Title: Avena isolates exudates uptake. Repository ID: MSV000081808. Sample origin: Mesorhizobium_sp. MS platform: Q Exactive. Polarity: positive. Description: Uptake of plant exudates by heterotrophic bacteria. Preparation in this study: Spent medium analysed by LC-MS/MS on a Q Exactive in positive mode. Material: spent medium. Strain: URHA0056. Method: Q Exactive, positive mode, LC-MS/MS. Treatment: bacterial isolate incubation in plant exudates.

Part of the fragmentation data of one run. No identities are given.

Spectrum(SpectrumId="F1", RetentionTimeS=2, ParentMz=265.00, peak_list=[(196.967,30),(223.978,391),(237.993,26),(241.988,1000),(256.004,308)])

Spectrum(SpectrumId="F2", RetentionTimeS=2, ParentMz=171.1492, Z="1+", peak_list=[(55.055,10),(66.902,7),(72.045,255),(73.049,6),(83.086,52),(89.072,532),(90.075,7),(93.058,6),(124.047,6),(171.150,1000)])

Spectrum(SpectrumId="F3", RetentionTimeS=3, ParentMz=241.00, peak_list=[(136.831,60),(167.792,61),(213.993,1000),(223.978,502),(232.003,605)])

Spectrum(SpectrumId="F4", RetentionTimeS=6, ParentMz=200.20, peak_list=[(55.055,17),(69.071,68),(71.878,20),(72.045,17),(74.097,584),(75.101,31),(100.077,173),(111.117,99),(114.104,17),(200.201,1000)])

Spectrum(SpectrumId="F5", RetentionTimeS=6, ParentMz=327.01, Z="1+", peak_list=[(98.985,1000),(118.130,26),(121.042,27),(174.993,521),(200.012,26),(223.778,27),(251.001,187)])

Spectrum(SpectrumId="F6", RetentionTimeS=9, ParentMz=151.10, peak_list=[(52.984,144),(58.066,291),(59.074,327),(89.061,1000),(121.070,211),(134.061,233)])

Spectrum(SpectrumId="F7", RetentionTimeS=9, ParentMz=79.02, peak_list=[(51.121,11),(58.416,11),(61.012,199),(62.020,29),(63.999,690),(66.229,12),(79.022,1000)])

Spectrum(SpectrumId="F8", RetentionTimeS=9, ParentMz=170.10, peak_list=[(55.056,22),(72.045,376),(83.086,98),(89.072,843),(131.934,23),(170.097,1000)])

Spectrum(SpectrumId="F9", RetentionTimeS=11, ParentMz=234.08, peak_list=[(57.909,76),(85.963,75),(112.074,331),(144.993,646),(182.857,89),(234.077,1000)])

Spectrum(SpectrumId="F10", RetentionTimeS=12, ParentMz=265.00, peak_list=[(223.978,408),(241.988,1000),(256.004,343)])

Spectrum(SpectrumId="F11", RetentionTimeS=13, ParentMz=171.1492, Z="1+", peak_list=[(55.055,9),(68.973,5),(72.045,229),(83.086,58),(89.072,539),(114.962,14),(171.150,1000)])

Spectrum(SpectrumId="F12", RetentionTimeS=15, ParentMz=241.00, peak_list=[(122.875,72),(213.994,1000),(215.964,75),(223.978,431),(232.004,809)])

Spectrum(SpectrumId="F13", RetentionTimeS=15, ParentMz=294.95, peak_list=[(94.113,67),(142.077,69),(142.145,74),(184.019,104),(221.117,108),(240.083,108),(294.953,1000)])

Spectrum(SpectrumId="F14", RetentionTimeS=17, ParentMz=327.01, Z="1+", peak_list=[(68.880,23),(98.985,1000),(149.978,29),(174.993,562),(251.001,196)])

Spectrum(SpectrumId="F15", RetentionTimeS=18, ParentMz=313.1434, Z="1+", peak_list=[(63.261,37),(66.855,36),(91.055,1000),(98.154,47),(125.607,42),(149.024,570),(175.474,45),(231.470,61),(272.971,196)])

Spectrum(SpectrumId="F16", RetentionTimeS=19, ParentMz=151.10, peak_list=[(59.074,178),(89.061,1000),(122.032,199)])

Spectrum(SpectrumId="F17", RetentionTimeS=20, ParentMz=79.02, peak_list=[(61.012,204),(62.020,75),(63.999,620),(69.082,10),(70.513,10),(76.467,13),(79.022,1000)])

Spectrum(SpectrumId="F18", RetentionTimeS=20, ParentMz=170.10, peak_list=[(55.055,27),(72.045,462),(83.087,110),(89.072,963),(93.058,24),(170.097,1000)])

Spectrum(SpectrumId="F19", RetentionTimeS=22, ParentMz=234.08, peak_list=[(52.997,65),(81.904,66),(112.074,103),(144.994,590),(234.078,1000)])

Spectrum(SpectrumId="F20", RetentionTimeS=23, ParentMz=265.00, peak_list=[(196.967,29),(214.978,11),(223.978,406),(237.994,10),(241.988,1000),(256.004,297)])

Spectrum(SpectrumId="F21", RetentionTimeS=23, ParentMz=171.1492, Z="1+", peak_list=[(55.055,9),(72.045,251),(83.087,60),(89.072,563),(90.075,8),(114.962,10),(147.115,7),(171.150,1000)])

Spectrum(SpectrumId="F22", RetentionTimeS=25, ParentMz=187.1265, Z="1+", peak_list=[(55.055,20),(83.087,143),(88.023,1000),(104.993,23),(105.049,25),(130.939,24),(142.069,29),(187.127,989)])

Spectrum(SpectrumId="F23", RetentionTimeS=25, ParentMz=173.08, peak_list=[(72.045,59),(89.072,163),(90.075,60),(173.080,1000)])

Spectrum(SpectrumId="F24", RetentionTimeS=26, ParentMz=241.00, peak_list=[(69.939,51),(79.944,61),(168.069,67),(177.041,73),(213.993,1000),(223.978,405),(232.004,841)])

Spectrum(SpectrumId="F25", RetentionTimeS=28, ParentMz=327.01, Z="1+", peak_list=[(98.985,1000),(157.879,27),(174.993,469),(251.001,176),(311.776,31)])

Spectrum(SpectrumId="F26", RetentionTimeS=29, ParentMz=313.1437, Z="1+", peak_list=[(57.890,35),(83.931,46),(91.055,1000),(149.024,500),(272.970,216)])

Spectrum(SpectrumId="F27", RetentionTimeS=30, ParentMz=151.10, peak_list=[(58.066,483),(59.074,477),(89.061,1000),(134.061,262),(148.817,286)])

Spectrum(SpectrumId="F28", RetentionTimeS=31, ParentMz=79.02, peak_list=[(52.935,12),(54.714,11),(55.179,11),(61.012,242),(62.020,25),(62.991,28),(63.999,722),(75.837,11),(79.022,1000)])

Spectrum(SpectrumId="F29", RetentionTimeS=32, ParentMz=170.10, peak_list=[(55.055,31),(57.944,20),(72.045,381),(83.086,46),(89.072,930),(170.097,1000)])

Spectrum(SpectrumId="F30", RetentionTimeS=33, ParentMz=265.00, peak_list=[(196.967,19),(223.978,412),(237.994,20),(241.988,1000),(256.004,333)])
